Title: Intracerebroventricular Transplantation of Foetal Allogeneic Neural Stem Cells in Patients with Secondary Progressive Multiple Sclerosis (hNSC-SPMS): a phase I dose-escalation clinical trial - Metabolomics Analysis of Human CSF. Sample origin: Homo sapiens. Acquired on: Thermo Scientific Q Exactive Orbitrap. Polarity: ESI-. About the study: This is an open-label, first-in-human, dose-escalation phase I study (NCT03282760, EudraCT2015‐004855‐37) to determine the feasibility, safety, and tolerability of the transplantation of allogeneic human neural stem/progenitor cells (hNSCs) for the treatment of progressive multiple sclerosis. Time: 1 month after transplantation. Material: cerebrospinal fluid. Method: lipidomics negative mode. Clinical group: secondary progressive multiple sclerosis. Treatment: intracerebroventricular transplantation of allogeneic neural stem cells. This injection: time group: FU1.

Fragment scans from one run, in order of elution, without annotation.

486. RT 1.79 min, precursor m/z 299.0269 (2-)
x = [59.0124, 149.0086, 282.9940, 239.0594, 167.0190, 301.0006, 299.0256, 266.9836, 151.0057, 150.9878, 223.0277];
rel_int = [100, 25, 21, 17, 8, 7, 5, 3, 3, 3, 3];

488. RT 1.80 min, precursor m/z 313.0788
x = [91.0207, 92.9999, 74.9893];
rel_int = [100, 15, 11];

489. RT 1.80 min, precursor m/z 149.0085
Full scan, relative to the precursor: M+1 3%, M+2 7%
x = [149.0084, 93.0003, 131.0605, 65.9971, 74.9893, 91.0287, 65.0130];
rel_int = [100, 8, 6, 6, 6, 5, 4];

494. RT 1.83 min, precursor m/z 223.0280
x = [223.0279, 74.9893, 206.9965, 92.9999, 149.0086];
rel_int = [100, 4, 3, 3, 3];

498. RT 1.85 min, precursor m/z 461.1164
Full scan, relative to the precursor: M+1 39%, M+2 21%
x = [371.0662, 89.0414, 281.0167, 339.0027, 355.0356, 282.9950, 445.0847, 461.1166, 164.9810, 51.8995];
rel_int = [100, 81, 26, 13, 8, 7, 7, 4, 3, 3];

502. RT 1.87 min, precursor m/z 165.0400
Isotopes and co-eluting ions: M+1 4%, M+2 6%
x = [149.0084, 165.0400, 92.9997, 74.9893, 91.0205];
rel_int = [100, 13, 6, 5, 4];

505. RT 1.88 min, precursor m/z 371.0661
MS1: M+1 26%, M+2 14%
x = [223.0281, 149.0086, 89.0413, 107.0044, 53.0726, 53.0121];
rel_int = [100, 38, 23, 4, 4, 3];

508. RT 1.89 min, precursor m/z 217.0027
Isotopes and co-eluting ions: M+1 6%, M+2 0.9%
x = [59.0124, 174.9915, 217.0027, 180.7890];
rel_int = [100, 39, 13, 2];

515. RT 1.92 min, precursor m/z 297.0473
x = [297.0472, 149.0084, 264.9847, 281.0159, 282.9948, 223.0291, 183.0115, 89.0416, 92.9998, 74.9894];
rel_int = [100, 75, 47, 24, 5, 4, 2, 2, 2, 2];

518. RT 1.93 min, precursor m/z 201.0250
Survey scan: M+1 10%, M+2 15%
x = [59.0124, 201.0248, 157.0346, 159.0140];
rel_int = [100, 13, 6, 5];

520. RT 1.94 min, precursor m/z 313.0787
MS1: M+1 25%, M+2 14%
x = [91.0207, 223.0280, 74.9893, 92.9999, 297.0470, 89.0412];
rel_int = [100, 20, 13, 12, 4, 2];

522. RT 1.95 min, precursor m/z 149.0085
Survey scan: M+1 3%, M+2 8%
x = [149.0084, 65.9971, 65.0130, 92.9997, 74.9893, 91.0289, 116.9274, 135.1225];
rel_int = [100, 10, 7, 7, 6, 5, 5, 5];

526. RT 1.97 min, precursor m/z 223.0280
x = [223.0280, 74.9893, 92.9998, 149.0085, 206.9965];
rel_int = [100, 4, 3, 3, 3];

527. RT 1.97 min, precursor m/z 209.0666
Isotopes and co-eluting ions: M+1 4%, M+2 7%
x = [149.0084, 167.0192, 93.0000, 74.9893, 209.0672, 150.9890];
rel_int = [100, 6, 4, 3, 2, 2];

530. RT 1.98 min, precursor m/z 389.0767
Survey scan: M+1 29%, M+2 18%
x = [299.0265, 282.9952, 208.9758, 266.9636, 301.0058, 373.0450, 317.0380];
rel_int = [100, 71, 37, 10, 9, 5, 3];

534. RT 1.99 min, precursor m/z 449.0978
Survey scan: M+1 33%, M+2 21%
x = [299.0264, 282.9955, 342.9620, 268.9426, 208.9760, 266.9637, 389.0758, 373.0461, 358.9910, 340.9845, 227.0044, 264.9870, 301.0071, 166.1101, 163.9888, 89.0413, 201.1156, 91.0208];
rel_int = [100, 45, 24, 22, 14, 10, 8, 8, 7, 6, 5, 4, 4, 4, 4, 4, 3, 3];

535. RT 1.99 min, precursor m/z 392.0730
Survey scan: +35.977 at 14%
x = [302.0253, 285.9932, 301.0243, 284.9924, 300.0275, 283.9956, 210.9739, 209.9760, 211.9730, 304.0078, 376.0479, 303.0047, 269.9622, 282.9941, 320.0349, 299.0265];
rel_int = [100, 59, 43, 33, 27, 24, 16, 16, 12, 7, 7, 6, 5, 5, 5, 4];

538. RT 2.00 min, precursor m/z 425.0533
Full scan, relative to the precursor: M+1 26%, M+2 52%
x = [180.1954, 105.2190, 104.5014, 111.1870, 255.9857, 89.2635, 75.4276, 52.6109, 74.6727, 51.4601, 53.8173];
rel_int = [100, 88, 87, 87, 84, 78, 73, 68, 68, 64, 63];

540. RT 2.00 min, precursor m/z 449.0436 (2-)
x = [299.0266, 282.9952, 449.0438, 268.9431, 342.9615, 358.9937, 208.9761, 389.0775, 373.0452, 266.9637, 377.0029, 301.0060, 89.0416, 340.9820, 453.4004, 113.2891, 80.3902, 118.1627];
rel_int = [100, 43, 30, 29, 22, 18, 17, 11, 9, 7, 7, 6, 4, 4, 4, 3, 3, 3];

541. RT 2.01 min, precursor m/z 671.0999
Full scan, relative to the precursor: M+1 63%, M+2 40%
x = [490.9985, 567.0563, 124.9241, 145.0560];
rel_int = [100, 10, 9, 7];

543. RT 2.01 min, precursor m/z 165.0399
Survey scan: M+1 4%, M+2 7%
x = [149.0085, 165.0399, 74.9893, 92.9999, 91.0206];
rel_int = [100, 16, 7, 5, 4];

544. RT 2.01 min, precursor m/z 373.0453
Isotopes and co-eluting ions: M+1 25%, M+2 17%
x = [91.0207, 357.0141, 282.9948, 225.0069, 358.9927, 373.0455, 74.9895, 92.9999, 89.0417, 225.0262, 223.0284, 208.9759, 69.8964, 150.9887, 125.9604, 79.0836];
rel_int = [100, 72, 43, 36, 28, 19, 12, 11, 9, 8, 6, 6, 4, 4, 4, 4];

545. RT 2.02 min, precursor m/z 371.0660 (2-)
x = [223.0279, 89.0414, 149.0087, 137.3480, 365.6077, 88.9348, 99.8652, 106.3728, 75.9200, 102.4953, 67.9630, 53.6827, 64.8954, 55.2105, 52.8324];
rel_int = [100, 43, 41, 8, 7, 7, 6, 6, 6, 6, 6, 6, 6, 5, 5];

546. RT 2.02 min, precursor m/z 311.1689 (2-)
x = [311.1689, 183.0119, 253.5977, 166.2618, 326.9841, 206.6057, 65.5972, 91.0294, 64.8876, 69.3445, 84.0985, 61.9526, 64.1293];
rel_int = [100, 14, 4, 4, 4, 3, 3, 3, 3, 3, 3, 3, 3];

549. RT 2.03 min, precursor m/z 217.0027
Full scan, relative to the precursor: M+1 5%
x = [59.0124, 174.9917, 217.0025, 132.9807, 51.0245, 52.9963];
rel_int = [100, 41, 15, 5, 2, 2];

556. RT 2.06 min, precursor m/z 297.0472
x = [297.0471, 149.0085, 264.9845, 281.0159, 282.9953, 74.9894, 223.0285, 92.9999, 213.1230];
rel_int = [100, 67, 40, 23, 5, 4, 4, 3, 1];

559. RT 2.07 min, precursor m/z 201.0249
x = [59.0124, 201.0247, 159.0139, 157.0346];
rel_int = [100, 12, 6, 5];

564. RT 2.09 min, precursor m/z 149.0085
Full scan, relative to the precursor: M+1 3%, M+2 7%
x = [149.0085, 74.9893, 92.9999, 59.9661];
rel_int = [100, 8, 6, 1];

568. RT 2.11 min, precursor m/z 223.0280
x = [223.0280, 74.9893, 92.9998, 149.0087, 206.9958];
rel_int = [100, 5, 4, 3, 2];

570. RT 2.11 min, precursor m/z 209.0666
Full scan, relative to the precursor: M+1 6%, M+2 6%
x = [149.0085, 167.0192, 74.9893, 80.0488, 122.8977, 158.8577, 93.0000];
rel_int = [100, 5, 5, 3, 3, 2, 2];

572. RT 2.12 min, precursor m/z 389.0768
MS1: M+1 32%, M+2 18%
x = [299.0266, 282.9952, 208.9760, 301.0056, 266.9639, 373.0455, 317.0380];
rel_int = [100, 63, 29, 10, 9, 4, 3];

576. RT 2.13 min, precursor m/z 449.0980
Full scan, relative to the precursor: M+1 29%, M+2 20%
x = [299.0271, 282.9955, 342.9620, 268.9438, 358.9939];
rel_int = [100, 27, 21, 21, 14];

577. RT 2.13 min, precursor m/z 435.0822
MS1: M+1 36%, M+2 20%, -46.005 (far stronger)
x = [299.0269, 59.0124, 282.9955, 389.0769, 244.8403, 99.0101, 59.9262];
rel_int = [100, 39, 39, 16, 13, 12, 9];

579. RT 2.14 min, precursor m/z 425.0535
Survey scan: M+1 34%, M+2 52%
x = [66.9626, 113.1009, 81.8984, 86.0062];
rel_int = [100, 100, 93, 92];

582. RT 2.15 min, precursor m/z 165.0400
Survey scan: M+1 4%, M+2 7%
x = [149.0085, 165.0399, 74.9893, 92.9999, 91.0207];
rel_int = [100, 15, 7, 5, 5];

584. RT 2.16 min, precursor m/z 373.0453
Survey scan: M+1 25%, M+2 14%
x = [91.0207, 357.0144, 358.9952, 282.9946, 93.0000, 225.0076, 223.0281, 74.9894, 373.0438, 208.9754, 149.0089, 89.0416, 139.1404, 83.9890];
rel_int = [100, 34, 16, 14, 13, 11, 8, 4, 4, 4, 4, 3, 3, 3];

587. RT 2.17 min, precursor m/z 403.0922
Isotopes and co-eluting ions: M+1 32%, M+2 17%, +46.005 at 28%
x = [313.0424, 264.9846, 89.0413, 281.0157, 299.0262, 387.0614, 282.9955, 297.0103, 165.0036, 301.0060, 315.0230, 403.0951, 371.0657, 222.9907, 149.0083, 298.9975, 266.9989, 317.6745];
rel_int = [100, 35, 17, 13, 12, 10, 8, 5, 5, 5, 4, 4, 3, 3, 2, 2, 2, 2];

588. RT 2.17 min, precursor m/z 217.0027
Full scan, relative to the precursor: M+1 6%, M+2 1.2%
x = [59.0124, 174.9915, 217.0017, 132.9805, 97.0170];
rel_int = [100, 36, 18, 4, 3];

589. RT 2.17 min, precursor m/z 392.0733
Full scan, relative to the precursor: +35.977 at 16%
x = [302.0250, 285.9933, 301.0254, 300.0266, 283.9952, 208.9760, 210.9731, 284.9934, 211.9749, 269.9659, 304.0052, 228.9108, 144.0109, 158.9548, 111.9614];
rel_int = [100, 66, 42, 37, 33, 24, 23, 21, 21, 18, 14, 12, 12, 11, 11];

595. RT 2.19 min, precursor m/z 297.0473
x = [297.0471, 149.0084, 264.9847, 281.0157, 282.9940, 223.0295, 74.9896, 160.9053, 142.1001, 85.8855, 64.9742];
rel_int = [100, 72, 46, 22, 9, 5, 3, 3, 2, 2, 2];

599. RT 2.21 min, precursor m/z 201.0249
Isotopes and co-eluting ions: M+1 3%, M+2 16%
x = [59.0124, 201.0248, 159.0139, 157.0348];
rel_int = [100, 15, 8, 5];

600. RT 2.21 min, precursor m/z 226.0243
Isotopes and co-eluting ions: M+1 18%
x = [226.0261, 92.9998, 209.9752, 150.0088, 74.9890, 209.9940, 93.9994, 76.9861, 151.0051, 75.9887, 94.9965, 138.1100, 106.0051, 106.8615, 112.0468, 152.0054, 103.8899, 66.0280];
rel_int = [100, 4, 3, 3, 2, 2, 1, 1, 1, 1, 1, 1, 1, 1, 1, 1, 1, 1];

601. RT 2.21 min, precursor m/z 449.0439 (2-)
x = [299.0264, 282.9947, 342.9626, 268.9437, 449.0484, 358.9949, 208.9762, 225.0061, 317.0375, 377.0044, 389.0769, 402.9264, 266.9643, 225.0261, 227.0055, 337.7395, 89.0414, 122.7649];
rel_int = [100, 31, 25, 23, 22, 21, 20, 9, 8, 8, 7, 7, 6, 6, 6, 5, 5, 5];

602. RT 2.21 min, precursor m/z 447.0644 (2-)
x = [225.0074, 223.0277, 357.0146, 208.9763, 91.0209, 89.0419, 249.6357, 90.3709, 94.4264, 62.7431, 64.6250, 67.6358];
rel_int = [100, 56, 17, 9, 7, 6, 6, 5, 5, 5, 5, 5];

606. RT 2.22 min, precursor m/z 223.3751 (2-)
x = [74.9893, 149.0082, 206.9967, 92.9998, 241.0385, 150.0087];
rel_int = [100, 53, 45, 40, 23, 7];

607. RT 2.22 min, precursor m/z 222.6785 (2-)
x = [74.9893, 149.0085, 92.9999, 206.9966, 241.0379, 222.6762];
rel_int = [100, 58, 46, 43, 25, 12];

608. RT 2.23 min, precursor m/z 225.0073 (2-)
x = [74.9893, 149.0086, 92.9999, 208.9940, 243.0357, 151.0051, 208.9753, 76.9862, 94.9964, 165.0400];
rel_int = [100, 84, 64, 48, 40, 39, 35, 35, 26, 24];

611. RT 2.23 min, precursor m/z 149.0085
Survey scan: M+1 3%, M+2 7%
x = [149.0085, 74.9893, 92.9999, 59.9658];
rel_int = [100, 7, 5, 1];

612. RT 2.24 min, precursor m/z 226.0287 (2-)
x = [226.0259, 92.9998, 149.0084, 150.0082, 209.9763, 209.9937, 244.0362, 94.9968, 74.9894, 93.9993, 76.9859, 151.0037, 75.9889, 143.5179, 152.0063, 121.7337, 59.0122, 62.3791];
rel_int = [100, 3, 2, 2, 2, 2, 2, 2, 2, 1, 1, 1, 1, 1, 1, 1, 1, 1];

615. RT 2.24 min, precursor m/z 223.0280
x = [223.0280, 74.9893, 149.0084, 206.9969, 93.0002, 213.7502];
rel_int = [100, 5, 3, 2, 2, 1];

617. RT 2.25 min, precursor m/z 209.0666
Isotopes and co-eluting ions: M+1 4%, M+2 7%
x = [149.0085, 167.0195, 74.9894, 93.0000, 150.9877];
rel_int = [100, 5, 3, 3, 2];

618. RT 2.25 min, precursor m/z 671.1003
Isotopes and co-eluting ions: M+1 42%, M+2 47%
x = [490.9990, 276.9217, 336.1663, 332.0545];
rel_int = [100, 10, 9, 9];

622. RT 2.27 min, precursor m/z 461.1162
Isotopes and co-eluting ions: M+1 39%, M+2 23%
x = [371.0661, 89.0414, 281.0156, 339.0047, 445.0856, 282.9947, 355.0343, 264.9841, 461.1110, 357.0124, 414.2393, 117.0877, 126.8755, 92.9397];
rel_int = [100, 85, 25, 14, 11, 8, 6, 5, 4, 3, 3, 3, 3, 3];

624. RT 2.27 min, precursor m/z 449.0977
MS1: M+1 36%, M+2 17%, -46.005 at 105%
x = [299.0264, 282.9953, 268.9430, 342.9612, 358.9935, 225.0072, 208.9762, 377.0042, 227.0051, 389.0780, 373.0467, 301.0077, 223.0283, 226.0073, 57.8905, 297.0212, 121.0578];
rel_int = [100, 39, 26, 22, 17, 15, 15, 12, 12, 9, 7, 6, 5, 5, 4, 4, 4];

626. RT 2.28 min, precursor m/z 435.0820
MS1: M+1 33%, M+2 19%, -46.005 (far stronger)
x = [299.0264, 282.9950, 208.9760, 389.0759, 59.0125, 301.0074, 373.0462, 299.0593, 317.0364, 266.9644, 124.9069, 87.9118, 74.0652];
rel_int = [100, 41, 15, 14, 14, 7, 5, 5, 5, 5, 3, 3, 2];

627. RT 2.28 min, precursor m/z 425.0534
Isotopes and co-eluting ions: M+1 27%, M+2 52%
x = [87.8418, 120.5430, 61.7107, 91.6243, 122.3195, 125.6014, 50.6068];
rel_int = [100, 93, 91, 91, 87, 83, 76];

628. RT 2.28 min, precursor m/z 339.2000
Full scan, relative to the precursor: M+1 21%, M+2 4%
x = [339.1997, 183.0113, 287.2763, 75.8728, 281.8712];
rel_int = [100, 11, 6, 6, 5];

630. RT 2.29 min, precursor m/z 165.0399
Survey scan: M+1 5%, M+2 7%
x = [149.0085, 165.0399, 74.9893, 92.9999, 91.0207];
rel_int = [100, 15, 8, 4, 4];

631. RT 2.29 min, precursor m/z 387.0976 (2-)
x = [297.0466, 149.0081, 165.0402, 299.0279, 89.0415, 264.9863, 63.9331, 119.5325, 133.7039, 57.9770, 55.4057, 59.9616];
rel_int = [100, 64, 27, 21, 18, 15, 12, 12, 12, 12, 10, 10];

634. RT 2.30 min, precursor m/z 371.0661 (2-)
x = [223.0278, 149.0088, 89.0416, 72.1286, 103.4843, 63.3283, 50.8431, 66.0663, 58.1726];
rel_int = [100, 39, 38, 8, 7, 6, 6, 6, 6];

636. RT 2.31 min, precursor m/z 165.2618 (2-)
x = [149.0085, 150.0082, 74.9893, 91.0206, 92.9999];
rel_int = [100, 10, 9, 5, 4];

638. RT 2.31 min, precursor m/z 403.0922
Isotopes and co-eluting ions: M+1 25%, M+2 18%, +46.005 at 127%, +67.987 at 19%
x = [313.0424, 264.9846, 89.0414, 281.0154, 299.0259, 387.0612, 282.9956, 290.2076, 130.9507];
rel_int = [100, 38, 12, 12, 10, 9, 8, 5, 5];

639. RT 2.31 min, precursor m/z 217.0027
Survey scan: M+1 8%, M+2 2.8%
x = [59.0124, 174.9916, 217.0023, 132.9805, 71.0251];
rel_int = [100, 38, 17, 5, 3];

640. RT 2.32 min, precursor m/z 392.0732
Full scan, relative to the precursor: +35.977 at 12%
x = [302.0249, 285.9932, 301.0254, 300.0274, 284.9925, 210.9726, 283.9932, 211.9737, 209.9759, 208.9756, 376.0450, 268.9620, 269.9625, 304.0033, 320.0377, 303.0039, 299.0280, 360.0151];
rel_int = [100, 60, 39, 32, 31, 20, 19, 17, 16, 10, 9, 9, 8, 6, 5, 4, 4, 4];

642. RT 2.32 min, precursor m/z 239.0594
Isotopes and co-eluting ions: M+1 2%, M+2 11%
x = [223.0280, 91.0207, 74.9893];
rel_int = [100, 10, 3];

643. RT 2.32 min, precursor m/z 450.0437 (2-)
x = [300.0272, 450.0440, 343.9623, 269.9423, 359.9929, 299.0257, 283.9966, 268.9433, 282.9958, 209.9758, 378.0049, 342.9629, 208.9763, 374.0463, 358.9958, 341.9830, 132.1253, 267.9647];
rel_int = [100, 74, 53, 51, 48, 45, 40, 32, 21, 20, 20, 16, 15, 10, 9, 9, 8, 8];

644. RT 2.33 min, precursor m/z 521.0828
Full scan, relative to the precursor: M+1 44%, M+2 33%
x = [340.9830, 521.0848, 431.0344, 89.0414, 398.9724, 371.0667, 282.9947, 227.2419, 419.7619, 270.9740, 104.0589];
rel_int = [100, 68, 52, 49, 23, 20, 18, 16, 15, 14, 12];

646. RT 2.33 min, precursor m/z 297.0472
x = [297.0472, 149.0084, 264.9848, 281.0160, 282.9953, 93.0000, 89.0412, 74.9894, 68.9242];
rel_int = [100, 67, 51, 25, 9, 5, 5, 3, 3];

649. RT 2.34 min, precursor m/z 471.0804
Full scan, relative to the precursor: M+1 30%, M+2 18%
x = [299.0264, 282.9951, 208.9760, 357.0148, 411.0469, 389.0766, 301.0078, 76.0389, 239.0223, 77.0838, 107.9544];
rel_int = [100, 43, 17, 17, 14, 12, 12, 9, 8, 7, 7];

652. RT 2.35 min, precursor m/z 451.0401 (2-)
x = [451.0424, 344.9597, 301.0246, 270.9405, 360.9932, 268.9420, 284.9925, 379.0005, 299.0262, 269.9438, 343.9619, 342.9606, 453.0226, 210.9724, 300.0263, 391.0757, 435.0079, 208.9755];
rel_int = [100, 75, 71, 69, 46, 34, 26, 21, 18, 16, 14, 13, 13, 10, 10, 9, 9, 8];

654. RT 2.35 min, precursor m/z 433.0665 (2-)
x = [59.0124, 357.0152, 282.9958, 225.0072, 91.0209, 394.6503, 373.0448, 414.4700, 89.0413, 266.4792, 355.5584, 384.4454, 181.6070, 70.4408, 144.0588, 98.0372, 78.3252, 50.9629];
rel_int = [100, 32, 23, 17, 12, 10, 10, 9, 9, 9, 8, 8, 8, 8, 7, 7, 7, 7];

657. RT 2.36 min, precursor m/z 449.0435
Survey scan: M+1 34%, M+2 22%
x = [449.0436, 299.0266, 268.9433, 342.9620, 358.9931, 282.9951, 377.0044, 208.9759, 433.0142, 389.0742, 340.9836, 89.0414, 360.9742, 266.9643, 416.9805, 226.0057, 225.0067, 74.9894];
rel_int = [100, 99, 95, 92, 67, 41, 30, 19, 16, 15, 14, 9, 9, 8, 7, 5, 4, 4];

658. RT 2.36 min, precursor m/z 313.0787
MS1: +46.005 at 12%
x = [91.0207, 223.0281, 92.9998, 74.9893, 297.0471, 89.0414, 299.0263];
rel_int = [100, 40, 15, 11, 5, 4, 2];

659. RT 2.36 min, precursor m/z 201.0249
x = [59.0124, 201.0250, 159.0141, 157.0345];
rel_int = [100, 12, 6, 6];
